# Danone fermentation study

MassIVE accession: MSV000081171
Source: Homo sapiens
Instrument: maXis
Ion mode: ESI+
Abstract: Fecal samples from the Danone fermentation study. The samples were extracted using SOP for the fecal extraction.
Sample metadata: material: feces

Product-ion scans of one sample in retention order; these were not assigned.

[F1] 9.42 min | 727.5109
<pre>
87.0432 [0.018]
88.0519 [0.015]
99.0829 [0.013]
101.0698 [0.012]
115.1138 [0.020]
173.1562 [0.015]
174.1696 [0.013]
186.1180 [0.012]
191.1382 [0.012]
231.1978 [0.013]
233.1675 [0.012]
243.1786 [0.022]
272.2001 [0.026]
301.2216 [0.026]
301.7180 [0.014]
337.1041 [0.021]
359.2547 [0.018]
397.3414 [0.012]
412.3637 [0.017]
427.3112 [0.017]
558.4891 [0.012]
685.4439 [0.020]
686.4500 [0.018]
723.5148 [0.017]
723.5712 [0.043]
724.5726 [0.076]
725.0265 [0.128]
725.1426 [0.018]
725.3043 [0.016]
725.5402 [0.120]
725.6484 [0.034]
727.5097 [1.000]
</pre>

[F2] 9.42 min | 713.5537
<pre>
81.0317 [0.031]
115.1115 [0.182]
117.0923 [0.028]
123.1154 [0.034]
161.1361 [0.025]
173.1545 [0.191]
174.1603 [0.035]
176.1387 [0.028]
185.1371 [0.072]
186.1247 [0.036]
200.1268 [0.029]
203.1373 [0.027]
214.1568 [0.037]
227.2000 [0.044]
228.2049 [0.037]
229.1419 [0.035]
233.1758 [0.045]
243.1746 [0.045]
269.7253 [0.036]
272.1933 [0.028]
289.2272 [0.029]
398.6726 [0.026]
399.2225 [0.024]
408.2816 [0.031]
411.3703 [0.032]
602.3917 [0.037]
692.6523 [0.052]
697.5561 [0.029]
709.5667 [0.033]
710.4758 [0.039]
710.5640 [0.050]
710.6749 [0.047]
711.4194 [0.031]
711.4926 [0.037]
711.5723 [0.056]
713.5538 [1.000]
</pre>

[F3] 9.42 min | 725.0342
<pre>
81.0317 [0.118]
115.1103 [0.180]
135.1190 [0.156]
151.1127 [0.145]
173.1577 [0.212]
214.1548 [0.215]
243.1754 [0.202]
251.1520 [0.134]
255.1542 [0.129]
267.1867 [0.110]
281.2621 [0.113]
302.2077 [0.145]
411.3553 [0.124]
441.3220 [0.113]
443.3323 [0.234]
495.2671 [0.247]
607.3865 [0.110]
608.4047 [0.236]
663.4630 [0.261]
665.4489 [0.116]
667.4615 [0.113]
706.6375 [0.186]
717.0067 [0.164]
721.4800 [0.150]
721.5595 [1.000]
722.5601 [0.761]
723.4197 [0.110]
723.4836 [0.156]
725.0314 [0.758]
</pre>

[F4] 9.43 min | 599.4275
<pre>
89.0604 [0.043]
97.0979 [0.037]
113.1341 [0.034]
144.1094 [0.040]
147.0800 [0.032]
151.1042 [0.030]
154.1319 [0.040]
159.1138 [0.033]
165.0866 [0.034]
165.1426 [0.040]
191.1468 [0.035]
200.1217 [0.035]
212.1460 [0.032]
233.1703 [0.040]
247.8356 [0.077]
256.1604 [0.032]
259.1705 [0.055]
273.1822 [0.032]
291.2138 [0.040]
314.7984 [0.032]
315.1074 [0.048]
315.1564 [0.876]
316.1632 [0.149]
317.1650 [0.149]
318.1785 [0.048]
319.1837 [0.051]
341.1988 [0.035]
501.4047 [0.042]
543.4915 [0.032]
564.5579 [0.032]
580.5349 [0.042]
581.4741 [0.032]
596.2474 [0.035]
596.8248 [0.050]
597.4665 [0.085]
599.4280 [1.000]
</pre>

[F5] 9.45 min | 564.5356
<pre>
95.0842 [0.056]
101.0761 [0.027]
123.1192 [0.038]
252.2441 [0.027]
262.2569 [0.060]
263.2400 [0.037]
264.2718 [0.147]
265.2764 [0.030]
268.2593 [0.031]
280.2642 [0.275]
281.2664 [0.079]
281.2989 [0.029]
282.2776 [0.295]
283.2800 [0.043]
298.2724 [0.158]
299.3035 [0.066]
308.2951 [0.050]
309.2951 [0.035]
309.3248 [0.034]
310.3130 [0.220]
311.3174 [0.076]
326.2632 [0.028]
326.3039 [0.098]
327.3292 [0.038]
328.3404 [0.036]
515.3236 [0.034]
544.5135 [0.120]
546.5238 [0.163]
547.5238 [0.088]
550.5222 [0.034]
561.3231 [0.090]
561.4205 [0.031]
561.4479 [0.029]
562.3278 [0.090]
562.3895 [0.028]
564.5367 [1.000]
</pre>

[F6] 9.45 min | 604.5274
<pre>
81.0326 [0.022]
87.0451 [0.043]
98.9813 [0.024]
111.0820 [0.022]
159.1152 [0.023]
173.0975 [0.022]
175.1339 [0.037]
190.1143 [0.027]
195.1523 [0.030]
206.1454 [0.022]
213.0099 [0.031]
215.1109 [0.020]
227.1971 [0.025]
236.9548 [0.024]
266.2790 [0.022]
273.1833 [0.022]
281.2578 [0.030]
291.1577 [0.037]
317.1690 [0.054]
319.1875 [0.131]
320.1923 [0.041]
331.2097 [0.020]
365.1414 [0.024]
389.2433 [0.020]
496.8334 [0.023]
505.3297 [0.024]
544.5873 [0.025]
558.5219 [0.027]
561.3928 [0.028]
582.9011 [0.027]
601.4382 [0.139]
601.5146 [0.041]
602.4449 [0.075]
604.5293 [1.000]
</pre>

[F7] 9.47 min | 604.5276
<pre>
115.0712 [0.029]
118.1002 [0.030]
123.1186 [0.035]
129.0783 [0.029]
163.0852 [0.039]
165.1306 [0.030]
175.1084 [0.044]
175.1334 [0.089]
200.1225 [0.042]
217.0408 [0.036]
227.1961 [0.068]
228.2052 [0.036]
233.1737 [0.062]
251.1689 [0.045]
259.1792 [0.059]
293.1402 [0.038]
317.1735 [0.041]
318.1793 [0.030]
319.1838 [0.040]
320.1931 [0.062]
321.1991 [0.050]
335.0083 [0.035]
366.1400 [0.031]
366.2722 [0.071]
533.3513 [0.030]
559.2242 [0.029]
601.4000 [0.058]
601.4471 [0.215]
601.5283 [0.067]
602.4109 [0.067]
602.4531 [0.104]
604.5264 [1.000]
</pre>

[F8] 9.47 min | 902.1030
<pre>
81.0313 [0.024]
87.0447 [0.120]
101.0975 [0.010]
159.1401 [0.012]
175.1373 [0.021]
203.1258 [0.032]
233.1809 [0.012]
258.1612 [0.016]
316.1997 [0.012]
360.2066 [0.010]
589.4503 [0.016]
815.5576 [0.010]
823.5403 [0.021]
841.8986 [0.012]
842.2538 [0.026]
842.5792 [0.019]
850.0776 [0.017]
850.5594 [0.012]
855.5884 [0.012]
878.5975 [0.070]
879.0982 [0.065]
879.2233 [0.011]
879.6017 [0.038]
880.0984 [0.026]
897.6682 [0.027]
898.1371 [0.024]
898.6749 [0.035]
898.9204 [0.012]
899.1182 [0.287]
899.2804 [0.038]
899.6238 [0.383]
899.7210 [0.028]
899.9656 [0.014]
900.1320 [0.164]
900.2858 [0.014]
902.1008 [1.000]
</pre>

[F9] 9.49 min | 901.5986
<pre>
87.0439 [0.079]
88.0467 [0.012]
117.0923 [0.014]
145.0852 [0.021]
175.1273 [0.018]
200.1221 [0.028]
229.1364 [0.010]
258.1636 [0.022]
261.1735 [0.014]
319.2101 [0.012]
341.1998 [0.011]
351.2154 [0.010]
417.2498 [0.011]
777.5259 [0.011]
816.0626 [0.015]
841.5959 [0.014]
841.9164 [0.012]
842.2592 [0.011]
842.5939 [0.011]
850.0926 [0.010]
872.5866 [0.010]
878.5948 [0.066]
879.0928 [0.065]
879.6018 [0.033]
880.0889 [0.011]
880.5898 [0.011]
892.1461 [0.010]
897.6425 [0.017]
898.6671 [0.017]
899.1190 [0.322]
899.2736 [0.016]
899.6254 [0.340]
901.5998 [1.000]
</pre>

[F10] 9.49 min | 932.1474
<pre>
117.0929 [0.062]
118.0954 [0.015]
157.1226 [0.015]
175.1305 [0.016]
255.1523 [0.014]
331.2149 [0.011]
335.2336 [0.011]
371.2396 [0.019]
387.2319 [0.015]
429.2870 [0.014]
447.2985 [0.018]
505.3342 [0.022]
603.4160 [0.014]
621.4210 [0.028]
679.4656 [0.026]
737.4962 [0.034]
765.5379 [0.011]
795.5415 [0.017]
796.5460 [0.015]
844.5856 [0.016]
845.0823 [0.021]
853.5761 [0.016]
880.6163 [0.021]
880.9506 [0.012]
911.6309 [0.013]
921.1740 [0.011]
928.1370 [0.022]
928.6548 [0.021]
929.1626 [0.126]
929.6691 [0.156]
930.0985 [0.021]
930.1777 [0.054]
930.4737 [0.013]
930.5571 [0.023]
930.6406 [0.157]
932.1497 [1.000]
</pre>

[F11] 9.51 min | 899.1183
<pre>
81.0305 [0.097]
87.0436 [0.681]
88.0461 [0.072]
101.0980 [0.115]
117.0933 [0.171]
133.0953 [0.078]
157.1195 [0.081]
166.0968 [0.070]
186.1238 [0.112]
203.1257 [0.191]
287.1772 [0.135]
417.2426 [0.068]
823.5480 [0.088]
841.5732 [0.073]
841.9135 [0.203]
842.2680 [0.162]
842.5793 [0.081]
850.0700 [0.125]
850.5925 [0.085]
878.5953 [0.367]
878.7497 [0.070]
879.1006 [0.267]
879.5956 [0.156]
894.6882 [0.135]
895.6418 [0.073]
895.7161 [0.173]
896.6387 [0.175]
896.7086 [0.122]
897.1427 [0.248]
897.5163 [0.076]
899.1277 [1.000]
</pre>

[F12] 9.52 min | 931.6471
<pre>
117.0924 [0.045]
157.1221 [0.013]
175.1318 [0.022]
233.1767 [0.015]
331.2318 [0.017]
389.2563 [0.030]
447.3008 [0.013]
489.3445 [0.010]
505.3262 [0.023]
563.3826 [0.026]
621.4065 [0.011]
622.4166 [0.013]
679.4604 [0.042]
735.4711 [0.011]
737.5078 [0.023]
795.5471 [0.010]
796.5636 [0.012]
844.0488 [0.011]
844.6099 [0.010]
853.5856 [0.011]
854.5842 [0.013]
880.6080 [0.014]
880.9586 [0.013]
911.6226 [0.022]
912.6310 [0.016]
927.6187 [0.023]
927.6780 [0.021]
928.1271 [0.017]
928.6608 [0.011]
929.1677 [0.134]
929.6697 [0.166]
930.0944 [0.017]
931.6454 [1.000]
</pre>
